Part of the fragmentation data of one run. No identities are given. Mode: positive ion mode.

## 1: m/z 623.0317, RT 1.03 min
289.9429 85
331.9525 114
351.9595 78
393.9692 234
413.9759 157
415.9706 151
455.9887 202
475.9927 216
477.9891 390
478.9908 59
540.0052 975
541.0085 118
558.0177 316
623.0319 999

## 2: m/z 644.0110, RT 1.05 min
274.9381 62
361.0787 75
371.9608 72
376.2127 71
435.9820 63
517.9954 207
538.0051 70
540.0027 79
582.0163 131
602.0208 588
603.0330 114
619.9576 67
642.0352 63
644.0134 999

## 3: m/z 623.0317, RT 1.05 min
289.9443 68
331.9543 99
351.9590 70
393.9694 213
413.9771 151
415.9724 140
455.9861 187
457.9814 55
475.9940 217
477.9884 387
540.0070 998
541.0091 101
558.0156 309
623.0314 999

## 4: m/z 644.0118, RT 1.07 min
247.9299 83
360.0068 72
373.9781 82
393.9537 78
518.0235 117
522.0125 96
537.9953 80
540.0009 119
582.0200 293
599.9686 82
602.0222 936
603.0295 290
637.9795 126
644.0164 999

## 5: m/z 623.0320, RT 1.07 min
289.9438 54
331.9529 122
351.9581 88
393.9697 202
413.9740 140
415.9700 130
455.9855 200
457.9819 59
475.9921 219
477.9890 389
540.0045 982
541.0051 124
558.0156 309
623.0310 999

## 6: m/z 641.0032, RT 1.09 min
186.0087 32
331.2209 34
434.0136 34
455.9896 45
475.9900 32
518.0059 47
538.0189 32
539.9880 38
562.0192 43
582.0168 55
602.0229 999
603.0311 164
622.9968 32
641.0120 152

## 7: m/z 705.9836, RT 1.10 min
294.1858 42
337.0366 47
388.0266 44
497.2296 42
582.0258 88
601.9469 73
602.0282 393
603.0239 84
622.0190 73
644.0104 999
645.0176 105
677.9727 75
685.9713 94
705.9839 471

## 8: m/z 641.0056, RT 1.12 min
138.9851 41
398.1783 34
422.0125 34
453.9854 37
456.0004 40
518.0117 49
529.0880 34
539.9808 41
542.0147 37
582.0250 36
602.0227 999
603.0275 135
637.9688 35
641.0023 154

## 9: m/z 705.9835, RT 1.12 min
337.1996 79
404.9994 65
507.2237 53
518.0130 73
563.0087 63
582.0187 68
602.0197 539
603.0388 115
622.0233 154
640.9994 52
644.0152 999
645.0178 295
685.9758 110
705.9899 415

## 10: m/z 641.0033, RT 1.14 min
120.9852 37
313.2058 39
353.9861 35
455.9858 47
517.9961 39
520.0106 42
538.0083 48
540.0060 96
578.1340 43
582.0088 42
582.0432 49
601.9510 93
602.0279 999
603.0240 197

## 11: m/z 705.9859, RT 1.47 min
188.9907 48
438.8986 59
478.8014 48
582.0142 155
602.0217 440
603.0122 44
622.0056 53
622.0447 77
637.9788 40
644.0106 999
645.0142 153
683.7267 37
685.9745 143
705.9890 499

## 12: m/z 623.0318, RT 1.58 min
289.9429 59
331.9538 112
351.9590 84
393.9703 224
413.9753 137
415.9716 121
455.9878 179
457.9817 70
475.9930 220
477.9895 377
540.0065 908
541.0100 118
558.0179 329
623.0332 999

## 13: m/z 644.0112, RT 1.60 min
393.9745 78
455.9899 158
499.9897 62
518.0060 94
520.0247 64
538.0091 78
540.0084 113
562.0028 116
582.0163 167
602.0250 842
603.0345 200
639.9734 116
641.0034 86
644.0145 999

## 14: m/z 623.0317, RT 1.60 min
289.9422 60
331.9544 106
351.9613 79
393.9709 199
413.9772 131
415.9729 135
455.9876 205
457.9835 65
475.9940 233
477.9895 394
540.0068 992
541.0083 108
558.0180 350
623.0317 999

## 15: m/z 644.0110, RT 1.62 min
393.9684 84
478.0000 59
517.9918 126
540.0085 142
542.0230 80
566.0223 66
582.0120 127
602.0226 640
603.0280 130
603.9803 59
622.0275 91
637.9728 63
639.9738 61
644.0109 999

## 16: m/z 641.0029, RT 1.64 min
212.9029 33
264.0163 38
345.0674 43
376.1867 34
393.9654 40
453.1527 34
517.9955 109
540.0093 72
582.0220 85
584.2511 35
602.0212 999
602.9572 39
603.0208 150
604.0126 38

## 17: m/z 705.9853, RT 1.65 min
463.0106 61
538.0101 56
562.0095 72
582.0256 74
602.0311 434
603.0283 70
622.0467 59
644.0122 999
645.0188 94
646.0080 86
665.9585 58
685.9874 99
704.0004 64
705.9821 539

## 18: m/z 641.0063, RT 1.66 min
319.1292 39
376.9891 43
455.9791 61
478.0089 48
494.3860 35
518.0070 52
540.0142 62
540.9725 40
581.9662 40
582.0095 85
602.0220 999
603.0194 180
605.0339 51
640.9999 134

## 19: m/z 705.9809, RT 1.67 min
517.9945 69
538.0248 128
562.0157 54
582.0160 56
602.0172 450
603.0145 69
622.0251 108
639.9611 61
644.0104 999
645.0071 219
665.9774 76
677.9910 59
703.9788 56
705.9882 684

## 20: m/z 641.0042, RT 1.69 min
331.2082 32
517.9935 39
562.0092 43
582.0248 34
601.9315 32
602.0242 999
603.0307 173
622.0258 54
641.0118 100

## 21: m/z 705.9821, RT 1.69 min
342.9991 57
486.9866 60
538.0110 93
540.0089 69
562.0136 63
582.0255 60
602.0251 656
603.0276 73
603.9468 60
622.0142 132
644.0098 999
645.0121 396
685.9612 153
705.9818 718

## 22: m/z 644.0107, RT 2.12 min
234.0554 64
331.9510 62
373.9587 72
414.9591 72
455.9937 107
502.0030 73
518.0048 104
522.0056 95
538.0092 70
582.0245 136
602.0221 709
603.0344 64
637.9800 72
644.0118 999

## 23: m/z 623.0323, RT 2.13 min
289.9428 76
331.9543 111
351.9594 89
393.9702 241
413.9771 132
415.9731 139
455.9869 218
457.9799 70
475.9948 219
477.9890 385
540.0055 996
541.0082 111
558.0157 329
623.0317 999

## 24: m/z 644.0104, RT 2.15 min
353.8550 73
368.9517 69
455.9817 182
517.9970 86
518.9850 117
521.9937 110
540.0069 155
542.0063 101
562.0014 116
582.0002 192
602.0257 999
603.0317 210
637.9805 95
644.0068 692

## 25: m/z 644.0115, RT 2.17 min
311.9487 64
311.9690 72
352.0208 77
458.9955 65
477.9880 77
537.9984 69
539.9944 69
562.0102 98
582.0327 86
602.0242 954
603.0248 127
619.9637 72
637.9612 73
644.0115 999

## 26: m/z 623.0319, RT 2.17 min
289.9418 68
331.9533 109
351.9596 76
393.9697 243
413.9766 149
415.9730 135
455.9872 182
457.9814 71
475.9935 222
477.9894 386
540.0054 999
541.0087 119
558.0172 348
623.0319 952

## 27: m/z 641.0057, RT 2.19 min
234.9921 32
333.9401 30
517.9859 44
520.0157 49
521.9921 35
541.0098 42
562.0184 41
582.0170 57
601.9260 30
602.0211 999
603.0339 128
604.0082 30
637.9767 46

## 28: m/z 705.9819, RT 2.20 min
193.0349 47
518.0032 65
581.9999 62
582.0392 46
602.0211 378
603.0222 49
604.0250 113
622.0444 68
644.0110 999
645.0101 180
658.2319 51
685.9318 59
685.9900 79
705.9831 367

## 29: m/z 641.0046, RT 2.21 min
290.9717 32
310.9953 52
311.9983 35
455.9919 61
518.0095 69
538.0204 32
540.0027 84
582.0059 42
602.0218 999
603.0227 95
604.0135 32
604.0375 33
617.9738 41
641.0037 46

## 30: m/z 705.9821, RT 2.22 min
387.1355 51
496.9886 57
499.9965 53
517.9999 82
557.1933 51
581.9449 70
582.0091 133
602.0176 197
622.0330 79
644.0107 999
645.0238 147
685.9771 62
703.9761 58
705.9780 524

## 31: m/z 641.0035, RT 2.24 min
203.0702 36
248.9787 50
280.9794 38
396.9299 31
455.9872 56
517.9912 45
539.9960 69
542.0124 40
582.0198 130
583.0240 36
602.0233 999
603.0242 139
622.0213 38
640.9963 163

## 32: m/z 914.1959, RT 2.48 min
194.0826 31
291.1513 59
292.1571 55
293.1696 999
294.1739 154
295.1843 57
449.0355 32
552.5146 31
622.0283 72
644.0103 177
645.0094 57

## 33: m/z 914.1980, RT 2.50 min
279.0903 30
291.1513 126
292.1548 31
293.1706 999
294.1760 212
295.1794 77
302.0783 34
331.2133 31
644.0134 229
645.0208 49
877.9016 37

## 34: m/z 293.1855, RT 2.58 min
102.0679 41
102.0943 323
123.1176 213
145.0481 61
199.1461 44
202.1067 999
203.1100 99
214.0415 39
228.1199 67
229.1111 39
231.1242 37
266.1643 41
284.1872 44
291.1848 40

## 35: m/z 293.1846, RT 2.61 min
102.0930 469
123.1180 352
145.0533 431
146.0507 63
162.0849 93
193.0685 98
200.0908 86
201.1254 79
202.1062 999
203.1110 304
223.0442 136
229.1209 145
249.1077 65
291.1561 80

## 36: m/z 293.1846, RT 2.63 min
95.0840 99
102.0757 72
102.0936 299
123.1187 175
127.0359 79
145.0480 156
166.0869 78
168.0540 78
184.1741 80
193.1452 78
202.1072 999
203.1077 106
220.0823 66
225.8813 65

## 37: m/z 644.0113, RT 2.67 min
213.1235 78
259.0670 66
517.9925 90
540.0058 181
541.9959 89
561.9949 125
582.0240 159
602.0201 995
603.0230 172
617.9693 65
637.9374 65
637.9871 133
639.9712 81
644.0119 999

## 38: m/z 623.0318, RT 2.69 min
289.9433 82
331.9536 129
351.9588 79
393.9711 228
413.9765 152
415.9701 128
455.9874 212
457.9821 62
475.9934 235
477.9883 397
540.0064 999
541.0091 116
558.0164 335
623.0330 903

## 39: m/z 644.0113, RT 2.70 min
191.1059 64
259.1071 70
276.1142 60
518.0031 84
538.0060 66
539.9987 71
562.0104 68
582.0228 123
602.0197 999
603.0294 128
637.9620 80
638.9907 74
639.9578 109
644.0153 635

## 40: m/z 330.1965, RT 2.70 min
110.0721 250
116.0735 281
138.0698 112
166.0635 473
186.1132 107
213.1220 280
220.1097 178
233.1408 287
237.1358 999
238.1387 92
261.1335 416
262.1415 142
279.1447 269
284.0930 208

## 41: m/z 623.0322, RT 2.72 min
289.9428 59
331.9536 108
351.9591 86
393.9705 237
413.9769 144
415.9716 122
455.9872 170
457.9824 63
475.9934 225
477.9888 370
540.0052 999
541.0084 114
558.0158 320
623.0316 878

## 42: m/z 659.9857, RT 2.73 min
110.0755 105
126.0584 65
195.1186 152
213.1234 527
233.1491 77
237.1364 245
238.1402 102
310.1748 999
311.1765 85
350.2213 133
376.1953 98
423.2597 65
602.0296 243
622.0433 67

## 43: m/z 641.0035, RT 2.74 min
247.0898 51
275.1227 64
334.0609 36
337.1986 41
455.9837 56
464.1788 42
514.0863 43
517.9992 62
535.9460 37
539.9871 69
582.0144 150
602.0237 999
603.0223 130
641.0037 147

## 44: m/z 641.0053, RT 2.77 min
161.1318 44
309.1675 42
391.0482 48
391.9803 51
421.1668 61
514.1044 44
518.0019 92
519.0109 68
519.9872 59
540.0094 142
582.0139 49
602.0212 999
603.0200 117
641.0070 72

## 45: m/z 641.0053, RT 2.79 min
156.0747 53
243.9410 66
291.1418 51
437.1775 53
441.0734 50
501.9902 53
517.9995 127
540.0048 147
582.0182 53
601.5854 52
602.0259 999
603.0304 189
622.0516 62
641.0055 228

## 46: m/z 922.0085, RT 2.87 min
221.0789 71
239.0944 68
261.1471 67
339.0906 71
432.0660 61
464.0186 86
464.1336 77
465.5200 65
569.1923 61
573.0765 73
612.2881 65
644.0125 84
659.5491 102
922.0117 999

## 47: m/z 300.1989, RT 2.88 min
99.0463 112
102.0939 476
123.1187 572
145.0489 210
146.0492 55
159.0656 314
162.0791 59
193.1398 53
202.1071 999
203.1085 111
216.1223 711
217.1227 114
239.0845 75
245.1527 55

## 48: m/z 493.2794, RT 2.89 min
116.0199 146
133.1008 175
142.0343 196
151.1130 459
155.1178 205
162.0235 999
169.1259 280
227.1151 236
245.1204 423
246.1231 154
265.0847 384
348.1539 224
419.1806 203
493.2824 252

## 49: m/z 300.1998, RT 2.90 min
102.0938 656
123.1170 234
145.0506 130
159.0650 133
193.1388 77
202.1063 999
203.1110 69
216.1228 416
217.1271 131
228.1212 58
239.0867 99
256.1969 75
257.1836 58
284.1898 73

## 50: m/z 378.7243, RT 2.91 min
107.0611 112
110.0731 284
116.0718 208
195.1106 119
213.1209 409
223.1483 123
233.1434 299
237.1320 492
238.1364 206
251.1465 154
261.1342 551
279.1453 245
350.2169 465
376.1968 999

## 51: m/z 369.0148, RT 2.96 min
120.0790 54
135.0654 50
144.1081 50
148.0771 130
166.0587 48
208.0983 999
209.1003 144
220.1024 55
248.1120 74
261.1314 44
266.0819 62
279.1352 42
287.2027 51
309.1642 52

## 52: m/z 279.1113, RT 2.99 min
99.0494 46
105.0704 49
144.0432 94
145.0469 72
191.0697 38
202.0994 68
204.0435 73
206.1194 38
216.1283 39
236.0553 999
237.0613 110
238.0602 45
277.1726 108
279.1115 567

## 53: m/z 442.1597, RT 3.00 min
110.0736 72
128.1094 73
166.0505 999
167.0501 153
186.0923 772
187.0947 209
203.0627 63
204.0620 320
205.0708 85
213.1312 136
247.0418 73
249.0893 100
249.1278 76
259.1178 70

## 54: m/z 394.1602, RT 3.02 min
166.0486 198
166.0705 101
166.0847 95
167.0517 118
192.0657 317
212.0961 79
218.0463 999
219.0509 85
235.0717 139
237.1234 72
263.0613 79
289.0892 81
331.1002 75
331.1264 137

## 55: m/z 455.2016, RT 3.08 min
120.0820 87
132.0823 648
133.0862 88
144.1020 33
160.0735 32
178.0865 999
179.0914 175
180.0941 31
250.1113 48
278.1016 157
291.1704 49
296.1130 624
297.1190 125
298.1145 33

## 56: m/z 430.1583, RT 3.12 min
147.0434 39
162.0576 36
204.0662 73
220.0970 75
272.0509 103
299.0663 77
300.0464 216
317.0735 999
317.1687 34
318.0754 189
353.0694 35
353.9539 37
384.1541 36
430.1570 170

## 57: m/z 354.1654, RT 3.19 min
96.0458 114
99.9975 50
139.0580 51
151.0519 999
152.0524 147
177.0688 141
178.0762 77
179.0444 69
180.0440 57
192.0654 65
195.0777 233
196.0762 72
202.1159 52
205.0605 348

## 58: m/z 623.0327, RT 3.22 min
289.9432 66
331.9530 118
351.9586 98
393.9700 250
413.9769 158
415.9718 139
455.9880 196
457.9835 72
475.9933 242
477.9892 385
540.0061 999
541.0076 128
558.0167 325
623.0322 924

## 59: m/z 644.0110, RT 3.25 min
178.0939 76
278.9967 77
351.9615 82
477.9854 106
517.9753 106
537.9930 120
562.0188 171
582.0171 216
602.0189 999
603.0220 238
622.0219 105
637.9656 114
642.3264 110
644.0146 818

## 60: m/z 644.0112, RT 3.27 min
310.1762 150
343.1505 90
477.9771 89
539.9987 87
582.0110 153
582.0507 103
597.2844 85
602.0225 856
603.0147 180
617.9396 90
617.9667 100
622.0311 97
641.3298 265
644.0089 999

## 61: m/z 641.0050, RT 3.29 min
209.0708 53
273.0461 61
284.0440 48
301.1625 56
310.1706 125
455.0677 50
455.9826 56
477.9838 64
518.0186 78
540.0054 79
582.0287 65
602.0206 999
603.0247 178
641.0056 123

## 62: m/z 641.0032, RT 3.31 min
163.0903 40
175.0354 42
211.1602 37
327.1114 36
401.1048 39
497.2873 40
500.0996 37
518.0016 36
519.0274 37
582.0205 98
602.0212 999
603.0303 87
637.9911 51
640.9971 79

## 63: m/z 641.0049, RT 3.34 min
203.0718 72
286.1955 59
293.1285 62
420.9568 49
441.3211 49
518.0227 89
539.0270 57
540.0010 81
582.0187 108
602.0240 999
603.0320 145
622.0320 56
639.2795 89
640.9985 134

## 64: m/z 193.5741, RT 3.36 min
97.0313 205
105.0713 202
107.0471 250
110.0310 254
119.0915 293
135.0409 614
140.9805 199
145.0271 217
145.1323 195
148.0859 223
154.0303 202
167.0716 195
173.0630 455
182.0608 999

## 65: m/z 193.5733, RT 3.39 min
98.0993 247
105.0327 175
107.0536 348
107.0872 332
120.0936 175
135.0440 542
136.0239 213
154.0337 382
163.0431 247
172.0556 166
173.0573 363
182.0648 999
184.9791 200
188.9176 191

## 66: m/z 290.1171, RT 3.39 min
233.0477 56
236.0530 999
242.0514 136
262.0796 62
271.0844 49
290.1170 81

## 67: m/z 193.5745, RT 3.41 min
95.0482 812
123.0322 656
135.0439 999
144.1182 603
144.9624 666
158.0339 801
180.0766 916
188.9663 603

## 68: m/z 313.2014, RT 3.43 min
96.0834 89
100.1141 659
146.1187 999
172.0385 101
178.1595 109
188.1436 190
190.0534 71
200.1410 119
218.1591 129
226.0887 73
228.1354 77
254.1167 145
291.1205 74
309.1227 270

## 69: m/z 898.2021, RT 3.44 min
277.1754 999
278.1797 155
644.0063 104

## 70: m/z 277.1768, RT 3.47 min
105.0358 24
108.0411 18
121.0693 18
131.0870 19
149.0138 22
166.0182 21
166.0507 146
178.0481 289
191.0806 24
201.0322 20
207.1882 21
234.1138 115
246.1317 22
277.1768 999

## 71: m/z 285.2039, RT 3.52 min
114.0422 57
134.0249 46
147.0865 65
156.0787 68
160.1181 54
184.1636 48
202.1046 122
205.0116 65
216.1064 201
225.1092 58
243.1866 52
246.1015 48
270.0514 96
285.2032 999

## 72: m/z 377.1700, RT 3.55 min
102.0963 41
123.1194 32
166.0550 43
178.0516 518
179.0496 51
192.0673 200
213.1266 36
234.1124 999
235.1140 156

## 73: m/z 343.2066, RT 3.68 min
99.0463 46
107.0881 94
108.0876 48
130.1238 54
189.0081 48
198.1893 51
200.1324 50
229.0855 72
251.0913 50
257.0385 46
269.1579 50
325.1992 120
331.2184 110
343.2080 999

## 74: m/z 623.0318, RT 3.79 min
289.9435 77
331.9528 128
351.9587 83
393.9702 242
413.9763 162
415.9727 133
455.9860 204
457.9825 72
475.9943 252
477.9902 418
540.0062 999
541.0096 116
558.0173 341
623.0334 913

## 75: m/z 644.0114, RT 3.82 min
145.0643 69
435.9672 80
455.9773 184
477.9864 87
518.0098 90
519.9963 77
540.0198 83
541.0383 79
582.0161 173
602.0236 999
603.0214 152
617.9710 144
640.9980 97
644.0106 551

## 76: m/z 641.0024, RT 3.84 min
213.1227 76
362.1708 54
409.1825 89
455.0845 82
462.1493 49
473.1858 69
515.1432 49
518.0128 60
538.0162 59
540.0048 57
582.0208 100
602.0205 999
603.0087 84
641.0030 89

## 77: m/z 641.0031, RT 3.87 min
192.0960 42
200.0720 38
277.1841 42
310.9864 40
331.9357 42
386.1974 40
456.0049 48
582.0206 67
602.0233 999
603.0223 80
604.0239 41
622.0169 57
637.9698 49
640.9970 119

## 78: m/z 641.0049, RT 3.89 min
97.1006 48
125.9909 48
213.0848 42
224.1026 50
241.1561 45
279.1733 41
316.1123 40
389.2359 40
422.8128 45
437.0003 45
582.0110 67
602.0228 999
603.0251 184
604.0142 53

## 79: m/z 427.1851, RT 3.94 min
112.0794 94
123.1166 86
145.0289 122
178.0515 441
182.0382 76
184.1244 68
192.0678 124
202.1104 79
231.9125 73
234.1138 914
235.1157 174
266.0823 999
267.0908 237
311.0198 70

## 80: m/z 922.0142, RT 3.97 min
163.0387 64
185.0522 69
220.0561 63
273.1896 61
309.0887 66
310.1772 66
437.1790 64
625.2625 79
644.0070 102
675.6612 80
767.3284 74
919.3681 120
920.3795 64
922.0137 999

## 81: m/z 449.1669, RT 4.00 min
110.0767 48
117.0400 42
121.1021 40
136.0649 138
145.0284 71
177.0541 42
181.1046 41
268.0953 42
290.0794 65
318.0812 41
336.0819 999
337.0874 173
338.0879 54
449.1626 144

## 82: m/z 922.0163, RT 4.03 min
297.1178 51
305.1850 56
352.1160 53
361.1651 45
466.2510 49
559.9152 50
622.0221 100
643.9981 60
667.2074 64
767.3112 66
809.3923 53
919.3885 108
920.3693 124
922.0173 999

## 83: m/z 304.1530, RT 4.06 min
95.0891 39
100.1135 46
105.0713 39
106.0360 41
147.1157 45
160.1165 57
173.0542 51
183.1164 41
199.1754 41
211.1099 454
212.1212 74
229.1218 999
230.1263 157
243.0130 43

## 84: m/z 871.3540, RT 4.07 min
177.0520 39
235.1371 37
247.0946 75
249.1122 57
251.1173 48
259.0672 37
294.2267 33
523.1198 37
622.0245 39
644.0164 56
645.0015 34
856.3386 39
869.3311 53
871.3510 999

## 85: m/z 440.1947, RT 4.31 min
117.0355 45
145.0303 398
177.0559 999
178.0601 114
187.1029 48
265.1504 71
298.1955 67
325.1080 273
326.1125 109
337.1937 50
338.2322 150
351.0878 142
413.2049 48
438.3236 93

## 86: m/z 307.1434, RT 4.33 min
107.0537 68
111.0807 48
119.0493 310
120.0592 51
125.0963 55
135.0813 207
144.0797 229
147.0462 999
148.0510 130
163.1097 174
205.0837 52
218.0263 49
271.0502 45
275.0897 56

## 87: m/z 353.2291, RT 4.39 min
102.0948 93
123.1180 143
145.1010 71
163.1089 101
195.1112 72
202.1127 155
219.0901 88
247.9322 117
257.0543 80
279.9907 98
311.9353 102
351.1819 105
351.2189 72
353.2267 999

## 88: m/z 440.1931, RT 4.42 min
117.0378 47
123.1172 43
145.0267 251
175.0446 43
177.0555 999
178.0572 103
192.0312 55
308.0714 132
311.3708 45
338.2158 57
341.2180 42
351.0847 89
352.0892 103
375.2200 42

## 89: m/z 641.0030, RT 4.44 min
174.0139 67
204.9720 62
268.0945 77
285.1766 63
296.0887 95
338.1533 71
405.1411 69
507.0110 67
517.9952 70
540.0256 128
562.0007 70
602.0217 999
603.0247 90
604.0323 87

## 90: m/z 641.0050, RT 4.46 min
165.0503 67
177.0554 68
194.1213 77
253.0295 78
268.0941 148
297.0995 124
455.9804 100
507.0034 68
540.9945 75
601.9513 107
602.0228 999
603.0432 113
637.9836 79
640.9955 151

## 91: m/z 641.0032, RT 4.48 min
102.0924 68
146.1205 68
147.0482 87
149.0589 87
177.0537 205
213.0945 75
439.1921 72
517.9987 105
529.1584 72
582.0117 120
602.0267 999
603.0241 220
622.0261 79
641.0015 71

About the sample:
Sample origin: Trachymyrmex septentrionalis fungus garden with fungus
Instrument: maXis
Study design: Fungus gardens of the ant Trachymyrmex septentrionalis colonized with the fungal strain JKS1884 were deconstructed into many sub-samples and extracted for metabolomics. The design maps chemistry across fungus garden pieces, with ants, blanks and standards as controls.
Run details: extract: dichloromethane-methanol 2:1; method: C18 reverse phase, ESI positive, maXis Q-TOF; strain: JKS1884; material: fungus garden
Dataset: 3D Trachymyrmex septentrionalis fungus garden colonized with JKS1884 - deconstruction
